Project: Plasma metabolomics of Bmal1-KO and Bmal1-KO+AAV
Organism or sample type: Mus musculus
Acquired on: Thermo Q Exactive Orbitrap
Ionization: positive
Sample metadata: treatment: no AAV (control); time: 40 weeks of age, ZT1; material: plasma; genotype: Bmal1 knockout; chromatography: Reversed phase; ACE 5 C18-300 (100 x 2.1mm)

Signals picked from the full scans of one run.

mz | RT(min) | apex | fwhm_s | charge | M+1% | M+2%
209.189 | 12.27 | 1.1e5 | 6 | - | - | -
183.138 | 12.28 | 1.5e5 | 31 | - | - | -
229.179 | 12.28 | 8.8e4 | 4 | - | - | -
277.179 | 12.28 | 2.1e5 | 3 | 1 | 17 | -
219.137 | 12.28 | 1.9e5 | 3 | 1 | 13 | -
181.085 | 12.29 | 2.0e5 | 3 | 1 | 13 | -
131.533 | 12.29 | 8.6e4 | 4 | - | - | -
167.143 | 12.30 | 1.7e5 | 6 | 1 | 13 | -
81.521 | 12.33 | 2.4e5 | 3 | - | - | -
311.184 | 12.34 | 5.3e5 | 3 | 1 | 19 | 2
253.215 | 12.34 | 1.0e5 | 3 | - | - | -
281.137 | 12.35 | 3.9e5 | 3 | 1 | 15 | -
81.521 | 12.35 | 2.8e5 | 3 | - | - | -
129.091 | 12.35 | 1.7e5 | 325 | - | - | -
227.200 | 12.35 | 1.3e5 | 4 | 1 | 13 | -
293.208 | 12.35 | 1.2e5 | 3 | 1 | 17 | -
267.158 | 12.36 | 2.2e5 | 5 | 1 | 17 | -
302.214 | 12.36 | 2.0e5 | 3 | 1 | 18 | -
209.153 | 12.37 | 1.9e5 | 5 | 1 | 15 | -
153.127 | 12.38 | 8.5e5 | 4 | 1 | 10 | -
135.117 | 12.38 | 1.3e5 | 5 | 1 | 11 | -
315.252 | 12.42 | 3.8e5 | 3 | 1 | 22 | -
297.242 | 12.42 | 3.5e5 | 3 | 1 | 19 | -
279.231 | 12.42 | 3.2e5 | 3 | 1 | 19 | -
337.234 | 12.42 | 2.4e5 | 3 | 1 | 22 | -
81.521 | 12.43 | 2.4e5 | 1 | - | - | -
81.521 | 12.45 | 2.7e5 | 2 | - | - | -
492.307 | 12.48 | 9.4e4 | 3 | 1 | 31 | -
337.272 | 12.48 | 1.3e5 | 3 | 1 | 23 | -
272.257 | 12.50 | 2.3e5 | 3 | 1 | 19 | -
81.521 | 12.52 | 2.6e5 | 3 | - | - | -
361.272 | 12.53 | 3.3e5 | 3 | 1 | 23 | -
331.001 | 12.53 | 2.0e5 | 3 | 1 | 11 | 11
621.302 | 12.53 | 1.8e5 | 3 | 1 | 37 | 8
181.158 | 12.53 | 1.3e5 | 4 | 1 | 13 | -
603.291 | 12.53 | 9.7e4 | 3 | 1 | 31 | -
327.007 | 12.53 | 6.7e5 | 3 | 1 | 10 | 97
250.999 | 12.53 | 1.1e5 | 3 | - | - | -
348.989 | 12.53 | 9.5e4 | 3 | - | - | -
129.127 | 12.53 | 2.4e5 | 4 | 1 | 9 | -
81.521 | 12.54 | 2.4e5 | 2 | - | - | -
423.198 | 12.54 | 1.1e5 | 3 | 1 | 25 | -
357.278 | 12.55 | 2.9e5 | 3 | 1 | 25 | -
468.307 | 12.55 | 1.8e5 | 3 | 1 | 27 | -
418.242 | 12.55 | 8.8e4 | 3 | 1 | 30 | -
380.255 | 12.56 | 3.5e5 | 3 | 1 | 20 | -
476.276 | 12.57 | 1.3e5 | 3 | 1 | 28 | -
231.231 | 12.58 | 1.4e5 | 3 | 1 | 16 | -
149.023 | 12.58 | 3.0e5 | 5 | 1 | 9 | -
81.521 | 12.58 | 2.4e5 | 2 | - | - | -
177.054 | 12.59 | 7.4e5 | 3 | 1 | 11 | -
223.096 | 12.59 | 3.6e5 | 3 | 1 | 13 | -
245.078 | 12.59 | 2.0e5 | 3 | 1 | 14 | -
297.241 | 12.59 | 8.7e4 | 3 | 1 | 22 | -
354.284 | 12.60 | 6.7e5 | 3 | 1 | 19 | -
81.521 | 12.62 | 2.5e5 | 2 | - | - | -
273.205 | 12.63 | 1.9e5 | 3 | 1 | 15 | -
191.143 | 12.63 | 1.1e5 | 3 | 1 | 13 | -
579.291 | 12.64 | 3.1e5 | 3 | 1 | 32 | 7
81.521 | 12.64 | 2.5e5 | 1 | - | - | -
597.302 | 12.64 | 1.9e5 | 3 | 1 | 29 | 7
288.252 | 12.65 | 1.5e5 | 3 | 1 | 20 | -
310.234 | 12.65 | 1.2e5 | 3 | 1 | 17 | -
621.302 | 12.66 | 4.7e5 | 3 | 1 | 33 | 8
330.128 | 12.66 | 8.8e4 | 3 | 2 | 42 | -
643.284 | 12.67 | 2.4e5 | 3 | 1 | 30 | 13
361.273 | 12.67 | 1.1e5 | 3 | 1 | 22 | -
407.300 | 12.69 | 1.9e5 | 3 | 1 | 27 | -
421.316 | 12.69 | 7.6e5 | 3 | 1 | 25 | 4
81.521 | 12.69 | 2.7e5 | 4 | - | - | -
414.214 | 12.69 | 1.1e5 | 3 | 1 | 22 | -
228.119 | 12.69 | 1.0e5 | 3 | 2 | 26 | -
768.536 | 12.70 | 1.4e5 | 2 | 1 | 45 | 11
243.195 | 12.70 | 1.7e5 | 3 | 1 | 14 | -
211.169 | 12.70 | 1.3e5 | 8 | - | - | -
235.168 | 12.71 | 1.9e5 | 29 | 1 | 16 | -
476.276 | 12.72 | 8.7e5 | 3 | 1 | 27 | 6
542.323 | 12.72 | 2.5e5 | 3 | 1 | 27 | -
526.292 | 12.72 | 1.9e5 | 3 | 1 | 27 | -
490.289 | 12.72 | 1.7e5 | 3 | 1 | 25 | -
111.519 | 12.72 | 2.6e5 | 99 | - | - | -
193.122 | 12.74 | 1.2e5 | 4 | 1 | 14 | -
81.521 | 12.74 | 2.6e5 | 5 | - | - | -
500.276 | 12.74 | 2.0e5 | 3 | 1 | 29 | -
209.153 | 12.74 | 2.0e5 | 4 | 1 | 16 | -
111.117 | 12.75 | 2.5e5 | 5 | 1 | 9 | -
502.292 | 12.76 | 1.3e5 | 4 | 1 | 26 | -
257.114 | 12.77 | 1.8e5 | 4 | 1 | 19 | -
256.263 | 12.80 | 1.8e5 | 4 | 1 | 18 | -
494.323 | 12.81 | 7.5e5 | 5 | 1 | 27 | -
278.638 | 12.81 | 1.2e5 | 7 | - | - | -
105.111 | 12.82 | 1.1e5 | 6 | - | - | -
516.305 | 12.82 | 1.0e5 | 4 | 1 | 32 | -
540.305 | 12.82 | 3.7e5 | 3 | 1 | 28 | -
564.305 | 12.82 | 2.4e5 | 3 | 1 | 32 | 7
290.638 | 12.82 | 9.7e4 | 3 | 2 | 27 | -
452.276 | 12.85 | 1.6e5 | 3 | 1 | 26 | -
195.137 | 12.85 | 1.2e5 | 4 | 1 | 14 | -
512.334 | 12.87 | 4.4e5 | 3 | 1 | 26 | 5
526.292 | 12.89 | 1.6e5 | 3 | 1 | 29 | 13
502.292 | 12.89 | 1.1e5 | 3 | 1 | 27 | -
241.179 | 12.89 | 9.4e4 | 4 | 1 | 17 | -
219.195 | 12.90 | 9.5e4 | 3 | 1 | 13 | -
223.169 | 12.90 | 9.3e4 | 4 | 1 | 15 | -
460.268 | 12.91 | 1.1e5 | 3 | 1 | 35 | -
415.210 | 12.91 | 4.5e5 | 3 | 1 | 28 | 5
437.192 | 12.91 | 3.5e5 | 3 | 1 | 28 | 6
432.237 | 12.91 | 3.1e5 | 3 | 1 | 28 | -
453.166 | 12.91 | 2.4e5 | 3 | 1 | 28 | 11
546.282 | 12.91 | 1.5e5 | 3 | 1 | 32 | -
81.521 | 12.92 | 2.6e5 | 9 | - | - | -
214.252 | 12.92 | 2.1e5 | 5 | 1 | 16 | -
109.522 | 12.92 | 1.0e5 | 97 | - | - | -
492.308 | 12.93 | 9.1e4 | 3 | 1 | 34 | -
213.184 | 12.94 | 3.6e5 | 6 | - | - | -
197.153 | 12.95 | 5.3e5 | 4 | 1 | 12 | -
266.638 | 12.96 | 2.9e5 | 4 | 2 | 29 | -
532.279 | 12.96 | 1.5e5 | 3 | 1 | 31 | 12
566.323 | 12.98 | 2.6e5 | 3 | 1 | 38 | -
81.521 | 12.98 | 2.1e5 | 2 | - | - | -
193.122 | 12.99 | 1.0e5 | 4 | - | - | -
441.335 | 12.99 | 8.7e4 | 3 | 1 | 38 | -
230.247 | 13.00 | 6.4e5 | 4 | 1 | 16 | -
183.174 | 13.00 | 3.2e5 | 4 | 1 | 14 | -
81.521 | 13.01 | 2.3e5 | 1 | - | - | -
258.623 | 13.02 | 9.1e4 | 3 | 2 | 29 | -
227.200 | 13.02 | 3.2e5 | 3 | 1 | 13 | -
500.274 | 13.02 | 1.5e5 | 3 | 1 | 27 | -
321.262 | 13.02 | 1.0e5 | 3 | 1 | 16 | -
338.289 | 13.03 | 1.6e5 | 3 | 1 | 22 | -
249.109 | 13.03 | 3.6e5 | 3 | 1 | 13 | -
244.154 | 13.03 | 1.4e5 | 3 | 1 | 12 | -
83.086 | 13.03 | 9.2e4 | 4 | - | - | -
227.127 | 13.04 | 8.2e5 | 3 | 1 | 13 | -
251.163 | 13.04 | 1.0e5 | 4 | 1 | 16 | -
482.323 | 13.05 | 1.4e5 | 3 | 1 | 26 | -
524.273 | 13.05 | 1.3e5 | 3 | 1 | 28 | -
270.623 | 13.05 | 1.2e5 | 3 | 2 | 18 | -
294.263 | 13.06 | 2.0e5 | 3 | 1 | 16 | -
548.273 | 13.06 | 1.7e5 | 3 | 1 | 31 | -
119.090 | 13.06 | 1.6e5 | 91 | - | - | -
125.071 | 13.06 | 1.2e5 | 90 | - | - | -
81.521 | 13.06 | 2.3e5 | 3 | - | - | -
277.237 | 13.06 | 2.2e5 | 3 | 1 | 17 | -
282.623 | 13.06 | 1.2e5 | 3 | 2 | 30 | -
81.521 | 13.08 | 2.2e5 | 1 | - | - | -
299.257 | 13.11 | 1.4e5 | 3 | 1 | 19 | -
287.221 | 13.11 | 1.3e5 | 3 | - | - | -
81.521 | 13.11 | 2.3e5 | 2 | - | - | -
255.193 | 13.11 | 1.3e5 | 3 | 1 | 13 | -
166.098 | 13.11 | 1.2e5 | 3 | - | - | -
233.210 | 13.12 | 2.3e5 | 3 | 1 | 15 | -
185.153 | 13.12 | 7.0e5 | 5 | 1 | 12 | -
167.143 | 13.12 | 3.5e5 | 4 | - | - | -
610.306 | 13.12 | 1.1e5 | 2 | 1 | 31 | -
558.294 | 13.13 | 2.6e5 | 3 | 1 | 40 | 13
280.148 | 13.14 | 3.7e5 | 3 | - | - | -
288.633 | 13.14 | 1.1e5 | 3 | 2 | 59 | -
539.311 | 13.14 | 1.1e5 | 2 | 2 | 53 | -
271.657 | 13.14 | 3.6e5 | 3 | 2 | 43 | -
566.320 | 13.15 | 7.3e5 | 5 | - | - | -
184.073 | 13.15 | 5.8e5 | 4 | 1 | 5 | -
184.063 | 13.15 | 1.0e5 | 4 | - | - | -
283.658 | 13.15 | 1.0e5 | 3 | 1 | 26 | -
291.646 | 13.15 | 3.6e5 | 3 | 2 | 32 | -
287.632 | 13.15 | 2.1e5 | 3 | 2 | 29 | -
303.646 | 13.15 | 2.1e5 | 3 | 2 | 40 | -
295.657 | 13.15 | 8.7e4 | 3 | - | - | -
247.166 | 13.16 | 9.9e4 | 100 | - | - | -
111.541 | 13.16 | 1.0e5 | 96 | - | - | -
81.521 | 13.16 | 1.9e5 | 2 | - | - | -
500.273 | 13.17 | 4.0e5 | 3 | 1 | 27 | -
567.323 | 13.17 | 2.4e5 | 5 | - | - | -
997.624 | 13.17 | 2.2e5 | 2 | 1 | 47 | 16
979.577 | 13.17 | 2.1e5 | 2 | 1 | 51 | 21
270.623 | 13.17 | 3.1e5 | 3 | 2 | 29 | -
282.623 | 13.17 | 2.3e5 | 3 | 2 | 33 | -
548.273 | 13.17 | 2.3e5 | 3 | 1 | 37 | 12
955.577 | 13.17 | 1.4e5 | 2 | 1 | 50 | 21
258.623 | 13.18 | 3.8e5 | 3 | 2 | 31 | -
170.055 | 13.18 | 1.0e5 | 3 | - | - | -
278.609 | 13.18 | 8.7e4 | 2 | - | - | -
524.274 | 13.19 | 3.0e5 | 3 | 1 | 32 | -
262.634 | 13.19 | 1.0e5 | 3 | 2 | 37 | -
259.190 | 13.19 | 3.4e5 | 3 | 1 | 15 | -
79.018 | 13.19 | 9.8e4 | 6 | - | - | -
804.549 | 13.20 | 9.7e4 | 4 | 1 | 45 | -
140.068 | 13.22 | 8.0e5 | 3 | 1 | 5 | -
156.042 | 13.22 | 1.4e5 | 2 | - | - | -
257.210 | 13.22 | 1.1e5 | 3 | - | - | -
81.521 | 13.23 | 2.0e5 | 4 | - | - | -
101.071 | 13.23 | 1.6e5 | 97 | - | - | -
179.106 | 13.24 | 1.6e5 | 3 | - | - | -
606.294 | 13.25 | 2.0e5 | 2 | 1 | 34 | 15
582.293 | 13.25 | 8.6e4 | 3 | 1 | 58 | 25
295.657 | 13.25 | 2.1e5 | 3 | 2 | 49 | -
209.153 | 13.25 | 1.8e5 | 3 | 1 | 15 | -
311.632 | 13.26 | 2.2e5 | 2 | 2 | 29 | -
300.633 | 13.26 | 1.0e5 | 2 | - | - | -
312.633 | 13.26 | 8.5e4 | 2 | - | - | -
